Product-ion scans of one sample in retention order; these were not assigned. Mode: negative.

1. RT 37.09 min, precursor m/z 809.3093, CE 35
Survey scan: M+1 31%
Dominant, > 60 %: [483.2502 / 791.3344]
Major, 25–60 %: [398.3285 / 489.5787]
Minor, 5–25 %: [319.2616 / 325.2741 / 377.2215 / 386.7485 / 479.4745 / 482.2097 / 509.3885 / 515.4999 / 642.5384 / 645.3054 / 671.2903 / 676.4836 / 677.3533 / 691.2701 / 694.5162 / 710.9881 / 764.9346 / 769.1094]

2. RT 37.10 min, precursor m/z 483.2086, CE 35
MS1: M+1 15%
Dominant, > 60 %: [307.2501 / 423.3040 / 465.2768]
Major, 25–60 %: [175.0478 / 365.3094]
Minor, 5–25 %: [157.0192 / 161.0272 / 377.2925 / 403.3189 / 437.1201 / 447.3261]
Trace, ≤ 5 %: [173.1570 / 289.2462 / 421.3297]

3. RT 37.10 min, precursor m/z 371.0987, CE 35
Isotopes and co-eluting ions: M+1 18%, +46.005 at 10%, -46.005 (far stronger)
Dominant, > 60 %: [325.1376]
Major, 25–60 %: [163.0672 / 167.1420]
Minor, 5–25 %: [133.0746 / 151.8825 / 175.0316 / 190.8647 / 209.0835 / 229.2549 / 310.2451 / 353.3830]

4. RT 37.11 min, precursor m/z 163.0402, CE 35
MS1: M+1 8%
Dominant, > 60 %: [118.9607]

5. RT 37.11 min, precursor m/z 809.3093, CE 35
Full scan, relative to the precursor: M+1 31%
Dominant, > 60 %: [792.4153]
Major, 25–60 %: [484.4365 / 581.6226 / 646.1976 / 677.4535 / 695.7159 / 707.2973 / 764.0598 / 791.4816]
Minor, 5–25 %: [469.4259 / 609.2017 / 626.1923 / 634.4595 / 659.5272 / 660.5880 / 661.2986 / 694.6353 / 703.8972 / 728.0645 / 744.3861 / 748.4186 / 775.5628]

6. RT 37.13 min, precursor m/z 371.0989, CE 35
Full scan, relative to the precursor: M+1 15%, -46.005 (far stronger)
Dominant, > 60 %: [325.0447]
Major, 25–60 %: [163.0055 / 167.0591]
Minor, 5–25 %: [151.9257 / 283.2339 / 328.3064 / 343.0385 / 356.1947]

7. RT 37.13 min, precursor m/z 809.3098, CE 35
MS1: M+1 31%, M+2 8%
Dominant, > 60 %: [792.0828]
Major, 25–60 %: [311.8737 / 484.3271 / 634.4937 / 645.6944 / 774.2822]
Minor, 5–25 %: [325.3365 / 380.3276 / 479.0641 / 507.7021 / 520.1983 / 545.3846 / 569.9826 / 674.0925 / 678.2609 / 694.5023 / 695.4602 / 718.2063 / 735.6166 / 750.2527 / 766.5890 / 775.0595]

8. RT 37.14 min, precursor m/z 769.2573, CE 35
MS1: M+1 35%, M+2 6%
Dominant, > 60 %: [311.0721 / 502.0518 / 555.4272 / 593.5135 / 606.2525 / 651.4706 / 752.0931]
Major, 25–60 %: [268.0078 / 362.8582 / 442.8160 / 626.2039]
Minor, 5–25 %: [683.5266 / 702.2394]

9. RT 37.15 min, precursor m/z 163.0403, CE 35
Dominant, > 60 %: [118.9299]

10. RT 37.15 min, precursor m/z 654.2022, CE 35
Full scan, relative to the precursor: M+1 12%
Dominant, > 60 %: [325.1508]
Major, 25–60 %: [326.1494 / 478.3251 / 636.2465]
Minor, 5–25 %: [327.1763 / 328.1326 / 359.3024 / 424.2928 / 474.1760 / 492.7143 / 496.5158 / 522.3585 / 538.3239]
Trace, ≤ 5 %: [338.1570 / 595.0861]

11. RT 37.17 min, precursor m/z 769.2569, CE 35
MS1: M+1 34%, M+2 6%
Dominant, > 60 %: [709.9459 / 752.4582]
Major, 25–60 %: [268.1835 / 325.0323 / 326.3470 / 623.7233 / 639.9812 / 640.7159 / 641.3459 / 683.4649]
Minor, 5–25 %: [345.9068 / 443.4984 / 481.0224 / 615.6182 / 726.3916 / 750.8760]

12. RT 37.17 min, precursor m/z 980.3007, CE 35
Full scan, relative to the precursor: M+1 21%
Dominant, > 60 %: [492.1701 / 817.4163]
Major, 25–60 %: [427.2154 / 536.8882 / 786.1157 / 843.9509 / 894.4117 / 962.3230]
Minor, 5–25 %: [536.1010]

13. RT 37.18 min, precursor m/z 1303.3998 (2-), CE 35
Dominant, > 60 %: [710.2987 / 1093.8359]

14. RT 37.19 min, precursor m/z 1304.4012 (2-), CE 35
Dominant, > 60 %: [1276.5212]

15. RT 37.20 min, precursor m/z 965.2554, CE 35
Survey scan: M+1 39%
Dominant, > 60 %: [638.9250 / 947.5617]

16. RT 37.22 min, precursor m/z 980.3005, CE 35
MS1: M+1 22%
Dominant, > 60 %: [804.3359 / 890.6145 / 949.2427]
Major, 25–60 %: [818.3440 / 850.2360]

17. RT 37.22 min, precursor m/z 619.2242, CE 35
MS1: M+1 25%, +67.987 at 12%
Dominant, > 60 %: [560.3848]
Major, 25–60 %: [601.4388]
Minor, 5–25 %: [293.1865 / 457.5536 / 559.4229]

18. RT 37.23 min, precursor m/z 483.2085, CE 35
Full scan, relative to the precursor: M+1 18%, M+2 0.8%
Dominant, > 60 %: [307.2932 / 308.2872 / 424.2510 / 465.3950 / 466.2625]
Major, 25–60 %: [175.0615 / 423.3797]
Minor, 5–25 %: [156.9612 / 157.9174 / 159.0223 / 161.0537 / 175.9008 / 348.1612 / 365.2637 / 366.2079 / 377.3636 / 378.1789 / 404.2305 / 406.3627 / 440.3502 / 447.4828 / 448.3075]

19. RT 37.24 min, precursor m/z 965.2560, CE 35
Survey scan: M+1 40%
Dominant, > 60 %: [477.1714 / 639.0523]
Minor, 5–25 %: [594.6790 / 683.1832 / 784.9714 / 917.1738]

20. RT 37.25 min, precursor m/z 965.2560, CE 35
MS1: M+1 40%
Dominant, > 60 %: [477.1772 / 478.3058]
Major, 25–60 %: [640.3087]
Minor, 5–25 %: [298.9852 / 314.3039 / 520.2040 / 543.9807 / 586.2386 / 639.0306 / 790.0833 / 840.3086 / 922.5738 / 947.4406]
Trace, ≤ 5 %: [562.1008]

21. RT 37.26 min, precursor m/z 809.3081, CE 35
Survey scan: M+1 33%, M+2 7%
Dominant, > 60 %: [485.2626]

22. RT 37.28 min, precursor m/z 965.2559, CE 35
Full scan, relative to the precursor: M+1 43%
Dominant, > 60 %: [477.0212 / 478.1069 / 640.1429]
Major, 25–60 %: [639.1020]
Minor, 5–25 %: [315.2886 / 520.3191 / 804.4614 / 919.0762 / 936.4452 / 945.1631]
Trace, ≤ 5 %: [922.7028]

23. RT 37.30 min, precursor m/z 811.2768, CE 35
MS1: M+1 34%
Dominant, > 60 %: [485.2568]

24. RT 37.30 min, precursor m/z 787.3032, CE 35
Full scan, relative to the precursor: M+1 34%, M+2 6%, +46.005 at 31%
Dominant, > 60 %: [325.1010]
Major, 25–60 %: [461.2393]
Minor, 5–25 %: [769.1559]

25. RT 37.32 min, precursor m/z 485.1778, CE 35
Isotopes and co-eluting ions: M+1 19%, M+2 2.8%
Dominant, > 60 %: [189.0677 / 305.1350]
Major, 25–60 %: [160.9235 / 203.0646]
Minor, 5–25 %: [146.1082 / 175.0796 / 221.1258 / 323.1793 / 457.2425 / 467.2971]
Trace, ≤ 5 %: [277.1253]

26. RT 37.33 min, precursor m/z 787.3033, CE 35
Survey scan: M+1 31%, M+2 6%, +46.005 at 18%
Dominant, > 60 %: [325.0647]
Major, 25–60 %: [461.2170]
Minor, 5–25 %: [769.1647]
Trace, ≤ 5 %: [293.0330]

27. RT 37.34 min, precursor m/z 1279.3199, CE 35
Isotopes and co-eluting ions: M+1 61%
Dominant, > 60 %: [1180.2477]
Major, 25–60 %: [926.5500]

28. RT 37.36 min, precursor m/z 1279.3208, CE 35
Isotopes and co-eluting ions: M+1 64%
Dominant, > 60 %: [930.0724 / 1115.2076 / 1164.5122]
Major, 25–60 %: [1220.6704 / 1247.4581]

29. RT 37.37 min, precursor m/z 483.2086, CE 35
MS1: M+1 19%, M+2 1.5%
Dominant, > 60 %: [189.1122 / 305.1290]
Major, 25–60 %: [160.9958 / 203.1626 / 467.3119]
Minor, 5–25 %: [146.0369 / 175.1214 / 221.0623 / 277.2554 / 323.0917 / 457.3656 / 466.3119]

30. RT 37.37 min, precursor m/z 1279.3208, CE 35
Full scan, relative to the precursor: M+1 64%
Dominant, > 60 %: [639.0343]
Major, 25–60 %: [477.1320]
Minor, 5–25 %: [794.1340 / 955.2748 / 978.4565 / 1262.3905]

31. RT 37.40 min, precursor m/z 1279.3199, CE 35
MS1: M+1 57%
Dominant, > 60 %: [639.0788]
Major, 25–60 %: [477.1672]
Minor, 5–25 %: [507.0490 / 519.1492 / 812.9794 / 932.2280 / 1261.5447]
Trace, ≤ 5 %: [1118.4489]

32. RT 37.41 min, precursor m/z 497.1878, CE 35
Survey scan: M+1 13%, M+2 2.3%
Dominant, > 60 %: [335.1214]
Major, 25–60 %: [173.0850 / 275.1232]
Minor, 5–25 %: [245.0311 / 437.2971 / 453.1469]

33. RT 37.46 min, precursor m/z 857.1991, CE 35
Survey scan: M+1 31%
Dominant, > 60 %: [813.2430]
Minor, 5–25 %: [609.2220]

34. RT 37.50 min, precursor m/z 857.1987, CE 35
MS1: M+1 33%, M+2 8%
Dominant, > 60 %: [813.1386]
Minor, 5–25 %: [609.1638]

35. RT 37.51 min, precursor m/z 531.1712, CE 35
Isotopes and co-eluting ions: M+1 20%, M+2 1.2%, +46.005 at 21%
Dominant, > 60 %: [473.1128 / 487.1024]
Minor, 5–25 %: [327.2616 / 369.1049 / 413.1040 / 431.1568 / 485.3190 / 513.0003]

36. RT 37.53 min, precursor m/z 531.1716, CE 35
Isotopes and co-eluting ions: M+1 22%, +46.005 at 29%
Dominant, > 60 %: [473.1263 / 487.1277]
Minor, 5–25 %: [413.1597 / 431.2106 / 513.1055]

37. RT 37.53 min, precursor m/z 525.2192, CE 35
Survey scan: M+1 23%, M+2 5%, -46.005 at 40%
Dominant, > 60 %: [345.3521 / 507.3177]
Major, 25–60 %: [479.2930]
Minor, 5–25 %: [349.4058 / 363.1683 / 439.2193 / 465.1669 / 483.1567 / 489.3210]
Trace, ≤ 5 %: [287.2127 / 316.9243 / 391.9353]

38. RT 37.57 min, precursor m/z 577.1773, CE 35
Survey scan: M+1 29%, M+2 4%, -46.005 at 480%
Dominant, > 60 %: [457.3422 / 531.0043 / 547.1398]
Major, 25–60 %: [517.2726 / 558.3537 / 559.0703]
Minor, 5–25 %: [218.9261 / 247.1266 / 283.1908 / 427.3141 / 429.3872 / 430.3608 / 456.5107 / 461.0385 / 469.3063 / 475.1210 / 485.3638 / 487.3220 / 488.3902 / 491.3706 / 504.2353 / 533.4039]

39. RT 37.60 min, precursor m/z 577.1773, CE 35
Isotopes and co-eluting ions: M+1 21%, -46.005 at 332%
Dominant, > 60 %: [457.2988 / 517.3826 / 531.3679 / 546.9680 / 559.1547]
Major, 25–60 %: [283.1336 / 421.0905 / 431.0015 / 455.1088 / 456.1988 / 514.2265 / 519.2751 / 533.3675 / 545.2372]
Minor, 5–25 %: [354.3678 / 397.2594 / 401.3193 / 472.1828 / 474.4136 / 529.1465 / 535.1194 / 541.1656]

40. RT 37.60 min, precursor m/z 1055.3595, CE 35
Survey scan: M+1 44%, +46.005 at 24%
Dominant, > 60 %: [1007.4634]
Major, 25–60 %: [821.5697 / 1011.1891]
Minor, 5–25 %: [485.4366 / 1036.6898]

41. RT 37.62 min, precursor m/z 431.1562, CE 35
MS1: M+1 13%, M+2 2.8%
Dominant, > 60 %: [136.9932]
Minor, 5–25 %: [179.0271 / 191.1678 / 299.0568 / 387.3137]
Trace, ≤ 5 %: [268.9951 / 293.2177 / 310.9547 / 315.1779]

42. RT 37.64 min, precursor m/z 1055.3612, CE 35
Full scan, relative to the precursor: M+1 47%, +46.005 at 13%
Dominant, > 60 %: [646.8705 / 993.7437]
Major, 25–60 %: [696.3088 / 975.4622 / 992.9302]

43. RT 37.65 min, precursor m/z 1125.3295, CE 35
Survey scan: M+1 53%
Dominant, > 60 %: [593.0186 / 607.4376 / 1051.2739 / 1107.1272]

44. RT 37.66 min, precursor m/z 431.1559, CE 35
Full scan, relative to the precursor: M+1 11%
Dominant, > 60 %: [137.0557]
Minor, 5–25 %: [149.0354 / 179.1048 / 293.1821 / 299.0579 / 387.1110]

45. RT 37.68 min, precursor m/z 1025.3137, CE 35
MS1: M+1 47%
Dominant, > 60 %: [617.7264 / 1003.5800]
Minor, 5–25 %: [943.3966]

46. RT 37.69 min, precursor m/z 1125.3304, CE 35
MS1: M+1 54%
Dominant, > 60 %: [662.9625]
Major, 25–60 %: [1065.3824]

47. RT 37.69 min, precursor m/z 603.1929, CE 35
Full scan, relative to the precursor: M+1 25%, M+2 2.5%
Dominant, > 60 %: [431.1482]
Minor, 5–25 %: [413.2435 / 585.2516]

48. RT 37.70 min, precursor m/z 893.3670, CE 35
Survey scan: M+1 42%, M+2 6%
Dominant, > 60 %: [413.0587 / 487.1433 / 531.1075]
Major, 25–60 %: [299.0373 / 387.1126 / 430.9170 / 431.5235]
Minor, 5–25 %: [389.2300 / 443.0181 / 461.1245 / 513.2319 / 602.4475 / 636.9332 / 645.3079 / 695.1250 / 761.3442 / 786.3810 / 814.1177 / 831.4950 / 849.5311 / 874.6329 / 875.2950]

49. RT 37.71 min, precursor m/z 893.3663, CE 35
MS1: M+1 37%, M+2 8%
Dominant, > 60 %: [387.1478 / 430.8789 / 531.0297]
Major, 25–60 %: [299.1254 / 413.1899 / 461.1364 / 487.0295 / 849.2438]
Minor, 5–25 %: [331.2501 / 361.2353 / 364.2306 / 429.0375 / 446.2827 / 451.1191 / 513.1520 / 553.6218 / 556.8401 / 677.1504 / 717.6107 / 805.9123 / 869.0850 / 874.3580]

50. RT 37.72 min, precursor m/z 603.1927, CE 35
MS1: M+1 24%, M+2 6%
Dominant, > 60 %: [431.1606]
Minor, 5–25 %: [413.1827 / 585.2038]

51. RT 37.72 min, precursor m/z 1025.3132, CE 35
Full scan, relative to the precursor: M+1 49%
Dominant, > 60 %: [920.6158]
Major, 25–60 %: [462.7057 / 563.1421 / 713.7742 / 775.2800 / 971.2351 / 1007.7518]
Minor, 5–25 %: [623.3274]

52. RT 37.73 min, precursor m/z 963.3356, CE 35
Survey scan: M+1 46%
Dominant, > 60 %: [413.4019 / 616.8531]
Major, 25–60 %: [437.3011 / 531.2857 / 678.1830 / 719.0529]

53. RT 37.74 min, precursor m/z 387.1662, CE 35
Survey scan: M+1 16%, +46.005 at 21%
Dominant, > 60 %: [345.1924]
Major, 25–60 %: [165.1536 / 183.1845 / 327.1133]
Minor, 5–25 %: [152.9857 / 161.0016 / 163.1319 / 181.1114 / 267.1666 / 297.1458 / 302.8940 / 305.1623 / 315.2200 / 325.3111 / 343.3840 / 359.2841 / 369.2363 / 372.3452]

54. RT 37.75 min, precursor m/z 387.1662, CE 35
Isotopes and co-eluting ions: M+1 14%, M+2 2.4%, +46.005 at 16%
Dominant, > 60 %: [165.0982 / 183.0776 / 327.3532 / 345.0726 / 369.3224 / 370.2727]
Major, 25–60 %: [225.2481 / 267.2574 / 301.2387 / 305.2408 / 306.2424 / 317.9962 / 325.2912 / 343.0247 / 372.3627]
Minor, 5–25 %: [139.0981 / 161.1740 / 357.1817]

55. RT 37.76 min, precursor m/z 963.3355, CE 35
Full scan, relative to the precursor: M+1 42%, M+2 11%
Dominant, > 60 %: [527.2768 / 575.0266 / 669.6174 / 927.6042]
Major, 25–60 %: [811.4155]

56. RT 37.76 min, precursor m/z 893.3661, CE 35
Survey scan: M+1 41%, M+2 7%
Dominant, > 60 %: [461.8583 / 732.1286 / 850.0231]
Major, 25–60 %: [426.0410 / 432.1985 / 514.3042 / 531.0588 / 621.5323 / 804.3011 / 814.3727 / 833.9982 / 848.3414 / 876.5892]
Minor, 5–25 %: [292.8730 / 317.3821 / 388.2477 / 431.2158 / 525.5451 / 532.3231 / 614.3093 / 696.0962 / 864.4965]

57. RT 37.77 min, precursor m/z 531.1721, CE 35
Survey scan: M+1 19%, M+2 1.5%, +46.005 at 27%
Dominant, > 60 %: [515.1667]
Major, 25–60 %: [301.0890 / 415.1229 / 429.1465 / 488.0963]
Minor, 5–25 %: [168.0537 / 433.2735 / 447.1984 / 487.0236 / 489.2037 / 503.3099 / 514.0705]
Trace, ≤ 5 %: [432.2543]

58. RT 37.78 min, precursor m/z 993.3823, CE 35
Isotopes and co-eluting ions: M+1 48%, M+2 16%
Dominant, > 60 %: [975.1614]
Minor, 5–25 %: [485.4924 / 878.3158]

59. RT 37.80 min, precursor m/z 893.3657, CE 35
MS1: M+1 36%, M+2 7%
Dominant, > 60 %: [461.1213 / 714.4742 / 762.3109 / 775.3342 / 807.9632 / 876.4260]
Major, 25–60 %: [414.2568 / 488.0895 / 573.7196 / 588.8311 / 718.5298 / 741.7402 / 773.1199 / 806.5333 / 862.0259]
Minor, 5–25 %: [309.3456 / 431.8878 / 462.0137 / 538.2374 / 795.9501 / 832.4542 / 858.3749]

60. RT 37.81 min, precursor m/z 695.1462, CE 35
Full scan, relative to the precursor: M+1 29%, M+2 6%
Dominant, > 60 %: [651.2266]
Minor, 5–25 %: [489.2806 / 518.3571 / 519.3731 / 650.4316]

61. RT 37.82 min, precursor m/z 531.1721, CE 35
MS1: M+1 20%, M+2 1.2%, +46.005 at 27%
Dominant, > 60 %: [515.2175]
Major, 25–60 %: [301.1430 / 415.1179 / 429.2359 / 489.1743]
Minor, 5–25 %: [167.9596 / 371.2385 / 433.2181 / 447.2397 / 488.1554 / 503.2363]
Trace, ≤ 5 %: [283.1368]

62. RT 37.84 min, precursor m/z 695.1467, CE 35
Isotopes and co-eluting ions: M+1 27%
Dominant, > 60 %: [651.2588]
Minor, 5–25 %: [489.1998 / 650.4156]
Trace, ≤ 5 %: [518.3390]

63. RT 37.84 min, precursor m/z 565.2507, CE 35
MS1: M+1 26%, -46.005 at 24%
Dominant, > 60 %: [519.2621]
Minor, 5–25 %: [402.2076]
Trace, ≤ 5 %: [401.1931 / 403.2957]

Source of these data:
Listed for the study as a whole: Petroselinum crispum, blank sample
MS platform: LTQ-FT (Thermo Fisher Scientific)
Sample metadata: tissue: shoot; cultivar: Paramount; treatment: greenhouse grown, 34S labeled; organism: Petroselinum crispum
Title: LC-MS analysis of parsley
Accession: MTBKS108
